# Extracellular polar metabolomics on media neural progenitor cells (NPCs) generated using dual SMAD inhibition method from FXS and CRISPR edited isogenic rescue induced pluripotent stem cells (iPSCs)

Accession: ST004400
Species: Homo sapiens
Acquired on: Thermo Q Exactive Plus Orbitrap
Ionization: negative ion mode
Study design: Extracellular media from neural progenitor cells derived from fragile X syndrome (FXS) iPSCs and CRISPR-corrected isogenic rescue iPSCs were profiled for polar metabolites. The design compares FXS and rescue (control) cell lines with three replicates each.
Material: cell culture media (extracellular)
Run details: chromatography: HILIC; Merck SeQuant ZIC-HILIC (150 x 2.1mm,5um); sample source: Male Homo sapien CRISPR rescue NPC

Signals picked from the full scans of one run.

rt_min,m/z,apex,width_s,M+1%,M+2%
0.78,139.014,6.8e4,7,-,-
0.78,151.070,6.3e4,14,-,-
0.78,174.041,6.2e4,13,-,-
0.78,187.098,6.1e4,26,-,-
0.80,139.039,6.9e4,59,-,-
0.83,179.034,5.9e4,6,-,-
0.88,134.972,7.0e4,51,-,-
0.88,111.044,6.5e4,6,-,-
0.88,187.081,6.3e4,6,-,-
0.88,106.043,6.3e4,9,-,-
0.88,162.959,5.6e4,17,-,-
0.90,167.045,6.4e4,27,-,-
0.90,204.052,6.2e4,17,-,-
0.92,154.050,6.4e4,22,-,-
0.92,163.050,6.2e4,12,-,-
0.95,157.086,6.6e4,16,-,-
0.95,127.003,6.1e4,20,-,-
0.97,94.982,7.0e4,12,-,-
0.97,179.034,6.6e4,13,-,-
0.97,78.958,5.7e4,12,-,-
1.00,126.027,7.9e4,22,-,-
1.00,114.935,7.2e4,13,-,-
1.00,149.993,6.7e4,38,-,-
1.02,157.013,7.5e4,46,-,-
1.02,150.055,6.0e4,9,-,-
1.05,138.055,7.3e4,79,-,-
1.09,154.983,1.1e5,95,-,-
1.09,164.034,6.4e4,12,-,-
1.12,197.082,9.1e4,7,-,-
1.12,164.065,5.6e4,6,-,-
1.14,95.024,6.4e5,7,-,-
1.14,76.003,4.5e5,6,-,-
1.14,116.024,4.0e5,7,-,-
1.14,135.066,3.9e5,7,-,-
1.14,94.003,3.6e5,7,-,-
1.14,160.062,3.5e5,7,-,-
1.14,138.030,3.3e5,7,-,-
1.14,98.035,2.5e5,6,-,-
1.14,97.003,2.5e5,6,-,-
1.14,151.061,2.4e5,7,-,-
1.14,94.040,2.2e5,6,-,-
1.14,104.024,2.2e5,6,-,-
1.14,100.998,2.2e5,6,-,-
1.14,79.029,2.0e5,6,-,-
1.14,115.014,2.0e5,6,-,-
1.14,147.030,2.0e5,7,-,-
1.14,140.045,2.0e5,13,-,-
1.14,201.089,1.9e5,6,-,-
1.14,188.093,1.9e5,6,-,-
1.14,84.019,1.8e5,6,-,-
1.14,229.084,1.8e5,3,-,-
1.14,137.046,1.5e5,7,-,-
1.14,93.044,1.5e5,6,-,-
1.14,135.038,1.3e5,6,-,-
1.14,108.032,1.3e5,13,-,-
1.14,76.987,1.3e5,6,-,-
1.14,137.071,1.3e5,45,-,-
1.14,118.003,1.3e5,33,-,-
1.14,172.070,1.3e5,10,-,-
1.14,123.030,1.2e5,9,-,-
1.14,218.068,1.2e5,23,-,-
1.14,125.071,1.2e5,13,-,-
1.14,73.016,1.1e5,12,-,-
1.14,95.060,1.1e5,14,-,-
1.14,160.070,1.1e5,7,-,-
1.14,149.082,1.1e5,6,-,-
1.14,121.003,1.1e5,71,-,-
1.14,117.045,1.1e5,13,-,-
1.14,139.061,1.1e5,6,-,-
1.14,164.057,1.1e5,7,-,-
1.14,149.054,1.0e5,12,-,-
1.14,190.061,9.8e4,22,-,-
1.14,151.070,9.6e4,7,-,-
1.14,158.054,9.6e4,13,-,-
1.14,146.046,9.5e4,26,-,-
1.14,189.089,9.4e4,4,-,-
1.14,215.093,9.3e4,38,-,-
1.14,215.068,9.3e4,9,-,-
1.14,126.030,9.0e4,10,-,-
1.14,219.088,8.8e4,9,-,-
1.14,115.029,8.8e4,20,-,-
1.14,231.100,8.8e4,7,-,-
1.14,92.013,8.5e4,6,-,-
1.14,186.041,8.4e4,7,-,-
1.14,139.014,8.3e4,14,-,-
1.14,144.019,8.3e4,39,-,-
1.14,124.014,8.2e4,6,-,-
1.14,141.066,8.1e4,53,-,-
1.14,84.044,8.0e4,17,-,-
1.14,187.081,7.9e4,9,-,-
1.14,112.003,7.6e4,6,-,-
1.14,124.059,7.2e4,10,-,-
1.14,204.052,7.2e4,13,-,-
1.14,174.041,7.0e4,17,-,-
1.14,174.030,7.0e4,7,-,-
1.14,226.084,6.5e4,6,-,-
1.14,220.084,6.4e4,4,-,-
1.14,197.057,6.3e4,6,-,-
1.14,122.043,6.3e4,6,-,-
1.14,92.974,6.2e4,12,-,-
1.14,164.115,6.1e4,7,-,-
1.14,185.154,5.6e4,7,-,-
1.19,168.049,6.1e4,16,-,-
1.19,123.901,5.6e4,9,-,-
1.21,134.972,6.9e4,14,-,-
1.21,149.993,5.9e4,14,-,-
1.24,107.037,1.5e5,12,-,-
1.24,175.025,6.6e4,9,-,-
1.29,156.943,1.3e5,81,-,-
1.29,80.010,6.0e4,9,-,-
1.29,103.998,5.7e4,7,-,-
1.33,137.046,1.2e5,6,-,-
1.33,168.041,8.5e4,6,-,-
1.33,127.039,8.5e4,38,-,-
1.33,141.029,7.7e4,12,-,-
1.33,146.046,7.4e4,23,-,-
1.33,174.961,6.8e4,14,-,-
1.36,215.068,8.9e4,7,-,-
1.36,139.014,6.5e4,9,-,-
1.38,114.935,7.0e4,14,-,-
1.43,174.066,3.0e5,12,-,-
1.43,115.029,1.4e5,26,-,-
1.43,131.043,1.3e5,12,-,-
1.43,79.029,1.3e5,19,-,-
1.43,212.057,1.3e5,79,-,-
1.43,172.051,1.2e5,46,-,-
1.43,170.046,1.2e5,25,-,-
1.43,218.104,1.2e5,46,-,-
1.43,158.054,1.2e5,43,-,-
1.43,135.038,1.1e5,12,-,-
1.43,215.093,1.1e5,22,-,-
1.43,217.073,1.0e5,88,-,-
1.43,187.098,1.0e5,45,-,-
1.43,106.048,9.9e4,12,-,-
1.43,197.082,9.9e4,27,-,-
1.43,204.052,8.7e4,30,-,-
1.43,199.098,8.5e4,10,-,-
1.43,164.065,8.0e4,17,-,-
1.43,195.067,8.0e4,12,-,-
1.43,143.070,7.5e4,20,-,-
1.43,215.105,7.0e4,6,-,-
1.43,241.120,6.9e4,4,-,-
1.43,220.083,6.9e4,14,-,-
1.43,154.050,6.9e4,12,-,-
1.43,216.052,6.7e4,7,-,-
1.43,226.092,6.6e4,4,-,-
1.43,111.044,6.5e4,38,-,-
1.43,92.013,6.3e4,7,-,-
1.43,251.069,5.9e4,4,-,-
1.43,280.095,5.6e4,7,-,-
1.45,178.072,9.0e4,63,-,-
1.45,73.016,8.3e4,25,-,-
1.48,94.040,1.5e5,19,-,-
1.48,123.066,1.1e5,12,-,-
1.48,154.061,1.0e5,45,-,-
1.48,189.089,7.5e4,7,-,-
1.48,124.014,7.1e4,9,-,-
1.48,139.014,6.1e4,7,-,-
1.48,80.010,6.1e4,7,-,-
1.50,172.070,1.2e5,46,-,-
1.50,201.089,1.2e5,16,-,-
1.50,153.066,8.0e4,19,-,-
1.50,187.081,7.2e4,10,-,-
1.50,125.071,7.0e4,17,-,-
1.53,100.998,1.6e5,17,-,-
1.53,187.073,1.1e5,12,-,-
1.53,164.034,7.6e4,36,-,-
1.53,180.041,7.4e4,7,-,-
1.53,217.084,7.0e4,6,-,-
1.53,215.068,5.8e4,12,-,-
1.55,116.958,7.9e4,25,-,-
1.55,94.982,7.0e4,12,-,-
1.57,157.013,6.8e4,16,-,-
1.57,149.993,6.5e4,23,-,-
1.60,121.028,1.7e5,30,-,-
1.60,210.931,1.2e5,39,-,-
1.60,167.045,6.2e4,10,-,-
1.62,162.959,6.5e4,20,-,-
1.62,219.088,6.0e4,6,-,-
1.65,76.003,3.4e5,6,-,-
1.65,76.987,1.3e5,4,-,-
1.65,93.044,9.4e4,26,-,-
1.65,105.018,9.4e4,19,-,-
1.65,155.045,8.0e4,35,-,-
1.65,84.019,8.0e4,7,-,-
1.65,141.029,7.5e4,12,-,-
1.65,216.052,7.2e4,7,-,-
1.65,123.066,6.8e4,10,-,-
1.65,175.025,5.9e4,6,-,-
1.65,112.003,5.8e4,6,-,-
1.67,103.998,7.1e4,23,-,-
1.69,127.003,6.6e4,14,-,-
1.69,196.903,5.9e4,20,-,-
1.74,201.089,1.2e5,27,-,-
1.74,133.991,8.3e4,62,-,-
1.77,168.049,7.0e4,27,-,-
1.77,162.959,6.9e4,9,-,-
1.79,174.961,5.9e4,6,-,-
1.81,397.226,1.3e5,7,23,-
1.81,485.134,1.2e5,6,24,-
1.81,167.045,5.6e4,6,-,-
1.84,120.995,6.1e5,36,-,-
1.84,309.174,4.5e5,8,16,-
1.84,353.200,2.6e5,7,19,9
1.84,279.164,1.9e5,8,15,-
1.84,471.118,1.1e5,7,26,-
1.84,439.113,1.0e5,8,23,-
1.84,189.041,9.8e4,29,-,-
1.84,126.027,7.7e4,39,-,-
1.84,441.253,7.4e4,10,18,-
1.84,517.091,7.2e4,7,24,-
1.84,175.025,6.9e4,9,-,-
1.84,283.137,1.1e5,7,-,-
1.84,321.174,5.6e4,9,-,-
1.86,239.060,1.5e5,13,-,-
1.86,309.153,8.8e4,10,-,-
1.86,187.081,6.1e4,7,-,-
1.86,154.061,5.8e4,6,-,-
1.87,293.143,7.1e4,7,-,-
1.87,283.111,6.8e4,9,24,-
1.89,447.135,9.0e4,9,-,-
1.89,137.046,8.9e4,17,-,-
1.89,269.122,8.7e4,7,-,-
1.89,295.137,8.6e4,7,-,-
1.89,279.127,7.1e4,7,-,-
1.89,122.054,7.1e4,10,-,-
1.89,73.016,6.8e4,9,-,-
1.89,139.039,6.3e4,14,-,-
1.89,220.083,5.6e4,12,-,-
1.89,251.096,8.7e4,8,-,-
1.89,281.143,6.3e4,7,-,-
1.91,252.073,1.6e5,6,-,-
1.91,279.233,1.0e5,12,-,-
1.91,313.079,6.4e4,13,-,-
1.92,269.131,3.1e5,7,18,-
1.92,253.217,2.5e5,12,23,-
1.92,249.078,2.2e5,10,-,-
1.92,353.049,1.4e5,12,-,-
1.92,255.088,1.2e5,10,-,-
1.92,251.202,6.9e4,7,-,-
1.93,227.201,6.1e5,12,-,-
1.93,497.168,1.9e5,9,31,-
1.93,297.244,1.5e5,13,-,-
1.93,295.228,1.4e5,10,24,-
1.93,225.186,1.3e5,9,9,-
1.93,249.153,9.7e4,7,15,-
1.93,268.068,8.3e4,9,-,-
1.93,299.259,7.9e4,13,17,-
1.93,277.184,7.0e4,36,-,-
1.93,165.018,6.9e4,10,-,-
1.93,321.220,6.5e4,12,21,-
1.93,143.070,5.9e4,14,-,-
1.94,223.028,1.0e5,17,-,-
1.96,270.208,2.5e5,8,15,-
1.96,147.030,1.9e5,14,-,-
1.96,115.014,1.4e5,12,-,-
1.96,269.212,1.4e5,12,-,-
1.96,79.029,1.2e5,12,-,-
1.96,247.072,1.1e5,11,-,-
1.96,144.019,1.0e5,35,-,-
1.96,213.185,9.2e4,14,-,-
1.96,146.046,9.1e4,12,-,-
1.96,84.019,9.0e4,9,-,-
1.96,135.038,8.6e4,19,-,-
1.96,149.054,8.2e4,7,-,-
1.96,125.071,7.6e4,17,-,-
1.96,321.074,7.6e4,7,-,-
1.96,249.579,7.3e4,9,-,-
1.96,119.043,7.3e4,19,-,-
1.96,190.061,6.9e4,17,-,-
1.96,179.034,6.0e4,27,-,-
1.96,241.072,5.1e5,10,30,-
1.96,265.157,2.2e5,10,-,-
1.96,271.228,1.2e5,10,13,-
1.98,169.833,1.2e5,14,-,-
1.98,167.836,8.5e4,12,-,-
1.98,228.205,7.5e4,13,-,-
1.98,103.002,5.9e4,13,-,-
1.99,269.140,4.4e5,9,16,-
2.01,208.934,3.5e5,19,-,-
2.01,121.028,1.6e5,29,-,-
2.01,210.931,1.4e5,19,-,-
2.01,132.867,8.7e4,29,-,-
2.01,157.013,6.1e4,7,-,-
2.01,332.018,5.7e4,6,-,-
2.01,367.065,4.0e5,9,22,4
2.01,465.308,5.9e4,10,25,-
2.03,120.065,4.2e5,114,-,-
2.03,234.064,1.8e5,9,23,-
2.03,211.133,1.7e5,10,-,-
2.03,114.935,7.6e4,16,-,-
2.03,118.903,7.1e4,22,-,-
2.06,171.138,6.3e5,10,-,-
2.06,253.145,1.7e5,10,24,-
2.06,185.154,1.2e5,13,-,-
2.06,313.239,8.0e4,10,17,-
2.08,236.078,1.5e5,9,-,-
2.08,188.111,1.5e5,9,-,-
2.08,116.906,7.6e4,17,-,-
2.08,288.909,7.6e4,17,-,-
2.08,170.081,6.9e4,9,-,-
2.10,249.032,1.9e5,9,19,-
2.10,106.036,9.6e4,6,-,-
2.10,139.039,6.7e4,17,-,-
2.10,153.066,6.1e4,7,-,-
2.10,148.039,5.6e4,16,-,-
2.13,165.040,3.2e5,13,-,-
2.13,191.093,2.4e5,40,-,-
2.13,121.059,1.2e5,6,-,-
2.13,158.054,1.2e5,6,-,-
2.13,99.044,1.1e5,40,-,-
2.13,79.029,1.1e5,22,-,-
2.13,189.041,1.0e5,19,-,-
2.13,125.071,9.4e4,13,-,-
2.13,227.068,8.8e4,4,-,-
2.13,197.082,8.6e4,9,-,-
2.13,226.084,7.6e4,4,-,-
2.13,135.038,6.6e4,6,-,-
2.13,182.963,6.1e4,16,-,-
2.13,296.126,5.9e4,4,-,-
2.13,179.070,5.8e4,12,-,-
2.15,220.101,1.2e5,13,-,-
2.15,155.107,1.1e5,12,-,-
2.15,123.901,1.0e5,105,-,-
2.15,113.060,8.1e4,25,-,-
2.15,282.021,7.6e4,7,-,-
2.16,221.081,1.3e5,9,-,-
2.16,342.240,6.2e4,12,18,-
2.18,155.070,7.9e4,12,-,-
2.18,154.983,7.7e4,12,-,-
2.20,120.065,4.5e5,7,-,-
2.20,106.980,3.9e5,22,-,-
2.20,140.071,7.9e4,20,-,-
2.20,141.091,7.5e4,9,-,-
2.20,92.974,6.0e4,7,-,-
2.20,173.117,5.7e4,9,-,-
2.22,277.018,1.9e5,9,11,-
2.22,163.075,1.5e5,12,-,-
2.22,92.032,1.1e5,29,-,-
2.22,123.030,1.0e5,20,-,-
2.22,111.044,9.0e4,27,-,-
2.22,149.071,8.5e4,12,-,-
2.22,84.019,8.4e4,12,-,-
2.22,251.092,8.4e4,7,-,-
2.22,160.070,8.3e4,7,-,-
2.22,329.233,8.1e4,13,18,-
2.22,154.050,8.0e4,7,-,-
2.22,288.255,7.9e4,7,-,-
2.22,271.095,7.5e4,4,-,-
2.22,231.100,6.8e4,4,-,-
2.22,270.111,6.5e4,4,-,-
2.22,151.014,6.4e4,6,-,-
2.22,85.039,5.7e4,6,-,-
2.23,375.181,3.0e5,10,29,4
2.23,301.145,2.3e5,10,18,-
2.25,351.033,1.9e5,9,27,-
2.25,187.006,9.1e4,9,-,-
2.25,105.018,7.5e4,33,-,-
2.25,343.131,6.2e4,7,18,-
2.27,76.003,3.7e5,7,-,-
2.27,97.003,1.4e5,13,-,-
2.27,100.998,1.0e5,7,-,-
2.27,219.088,9.0e4,6,-,-
2.27,136.014,8.6e4,14,-,-
2.27,133.991,7.4e4,12,-,-
2.27,176.093,6.9e4,6,-,-
2.27,149.082,6.8e4,9,-,-
2.27,76.987,6.7e4,6,-,-
2.27,192.077,6.6e4,10,-,-
2.27,94.976,6.1e4,6,-,-
2.27,187.081,5.9e4,7,-,-
2.27,117.054,5.8e4,14,-,-
2.27,220.083,5.7e4,7,-,-
2.28,242.176,6.8e5,7,12,-
2.28,221.104,1.8e5,9,6,-
2.30,170.046,1.1e5,9,-,-
2.30,187.073,1.0e5,7,-,-
2.30,94.040,9.6e4,14,-,-
2.30,137.046,9.4e4,7,-,-
2.30,136.990,9.4e4,19,-,-
2.30,117.045,9.3e4,10,-,-
2.30,115.029,9.1e4,6,-,-
2.30,108.032,9.0e4,22,-,-
2.30,106.036,8.9e4,6,-,-
2.30,93.044,8.5e4,14,-,-
2.30,119.043,8.1e4,7,-,-
2.30,154.061,8.1e4,9,-,-
2.30,172.051,7.9e4,9,-,-
2.30,180.077,7.8e4,12,-,-
2.30,178.072,7.8e4,9,-,-
2.30,190.061,7.2e4,7,-,-
2.30,175.025,6.8e4,7,-,-
2.30,168.049,6.7e4,10,-,-
2.30,164.034,5.7e4,14,-,-
2.30,134.972,5.6e4,7,-,-
2.32,203.001,1.2e5,9,-,-
2.32,229.941,9.9e4,8,-,-
2.32,80.010,7.2e4,14,-,-
2.32,127.003,7.0e4,7,-,-
2.32,415.140,9.4e4,9,35,-
